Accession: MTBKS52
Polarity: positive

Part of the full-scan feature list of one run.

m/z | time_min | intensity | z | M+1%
169.980 | 7.48 | 1.5e1 | - | -
130.969 | 7.50 | 6.9e1 | - | -
238.061 | 7.51 | 4.1e1 | - | -
324.074 | 7.51 | 2.2e1 | - | -
323.067 | 7.52 | 8.1e1 | - | -
510.158 | 7.52 | 5.5e1 | - | -
285.050 | 7.52 | 3.9e1 | - | -
123.121 | 7.52 | 2.2e1 | - | -
211.128 | 7.53 | 3.2e1 | - | -
158.002 | 7.53 | 3.1e1 | - | -
287.055 | 7.53 | 2.1e1 | - | -
279.080 | 7.53 | 1.7e1 | - | -
186.950 | 7.53 | 3.6e1 | - | -
145.935 | 7.53 | 1.5e1 | - | -
525.101 | 7.56 | 2.4e1 | - | -
125.096 | 7.57 | 1.4e1 | - | -
489.317 | 7.58 | 6.5e1 | - | -
389.141 | 7.58 | 3.0e1 | - | -
712.341 | 7.59 | 7.5e1 | - | -
387.144 | 7.59 | 7.5e1 | - | -
713.357 | 7.59 | 6.3e1 | - | -
362.269 | 7.59 | 5.8e1 | - | -
135.118 | 7.59 | 5.6e1 | - | -
607.413 | 7.59 | 5.5e1 | 1 | 41
1097.442 | 7.59 | 5.4e1 | - | -
625.412 | 7.59 | 5.3e1 | - | -
267.057 | 7.59 | 5.2e1 | - | -
259.194 | 7.59 | 4.4e1 | - | -
596.250 | 7.59 | 3.6e1 | - | -
313.228 | 7.59 | 3.5e1 | - | -
111.084 | 7.59 | 1.8e1 | - | -
117.072 | 7.59 | 1.5e1 | - | -
362.277 | 7.59 | 4.9e1 | - | -
167.142 | 7.59 | 4.2e1 | - | -
171.102 | 7.59 | 3.7e1 | - | -
599.120 | 7.59 | 3.1e1 | - | -
490.327 | 7.59 | 2.9e1 | - | -
589.397 | 7.59 | 2.7e1 | - | -
1101.474 | 7.59 | 2.6e1 | - | -
377.273 | 7.59 | 1.9e1 | - | -
768.241 | 7.59 | 1.9e1 | - | -
722.349 | 7.60 | 2.4e1 | - | -
613.260 | 7.62 | 3.2e1 | - | -
128.958 | 7.62 | 3.0e1 | - | -
115.970 | 7.62 | 1.8e1 | - | -
113.965 | 7.63 | 4.4e1 | - | -
110.021 | 7.63 | 1.9e1 | - | -
389.162 | 7.63 | 1.5e1 | - | -
186.954 | 7.64 | 3.0e1 | - | -
130.012 | 7.64 | 2.0e1 | - | -
111.990 | 7.64 | 1.4e1 | - | -
496.181 | 7.66 | 4.1e1 | - | -
598.272 | 7.67 | 7.0e1 | - | -
239.060 | 7.67 | 2.7e1 | - | -
467.240 | 7.68 | 3.4e1 | - | -
121.105 | 7.69 | 6.6e1 | - | -
105.076 | 7.69 | 5.3e1 | - | -
761.235 | 7.69 | 3.6e1 | - | -
536.110 | 7.69 | 2.5e1 | - | -
718.312 | 7.69 | 2.0e1 | - | -
747.233 | 7.69 | 1.6e1 | - | -
133.103 | 7.69 | 8.5e1 | - | -
749.236 | 7.69 | 8.4e1 | - | -
480.212 | 7.69 | 8.1e1 | - | -
454.256 | 7.69 | 8.1e1 | - | -
135.118 | 7.69 | 6.9e1 | - | -
198.151 | 7.69 | 6.2e1 | - | -
270.071 | 7.69 | 3.9e1 | - | -
123.083 | 7.69 | 3.7e1 | - | -
752.252 | 7.69 | 3.7e1 | - | -
478.203 | 7.69 | 3.3e1 | - | -
488.200 | 7.69 | 3.1e1 | - | -
720.301 | 7.69 | 3.0e1 | - | -
524.222 | 7.69 | 2.4e1 | - | -
107.090 | 7.69 | 2.2e1 | - | -
547.114 | 7.69 | 1.8e1 | - | -
468.237 | 7.69 | 1.4e1 | - | -
480.204 | 7.70 | 7.5e1 | - | -
310.081 | 7.70 | 3.8e1 | - | -
277.081 | 7.70 | 2.1e1 | - | -
137.098 | 7.70 | 1.8e1 | - | -
127.078 | 7.70 | 1.5e1 | - | -
267.105 | 7.72 | 5.2e1 | - | -
566.272 | 7.75 | 2.0e1 | - | -
130.970 | 7.77 | 5.8e1 | - | -
110.019 | 7.78 | 2.2e1 | - | -
115.966 | 7.80 | 1.7e1 | - | -
130.012 | 7.80 | 1.6e1 | - | -
161.129 | 7.82 | 2.0e1 | - | -
102.019 | 7.84 | 2.1e1 | - | -
141.961 | 7.86 | 4.3e1 | - | -
115.970 | 7.86 | 2.1e1 | - | -
184.983 | 7.86 | 1.5e1 | - | -
186.957 | 7.87 | 4.6e1 | - | -
111.987 | 7.87 | 2.1e1 | - | -
117.957 | 7.89 | 1.9e1 | - | -
602.305 | 7.91 | 6.3e1 | - | -
679.215 | 7.92 | 4.1e1 | - | -
311.207 | 7.92 | 1.7e1 | - | -
680.217 | 7.94 | 4.1e1 | - | -
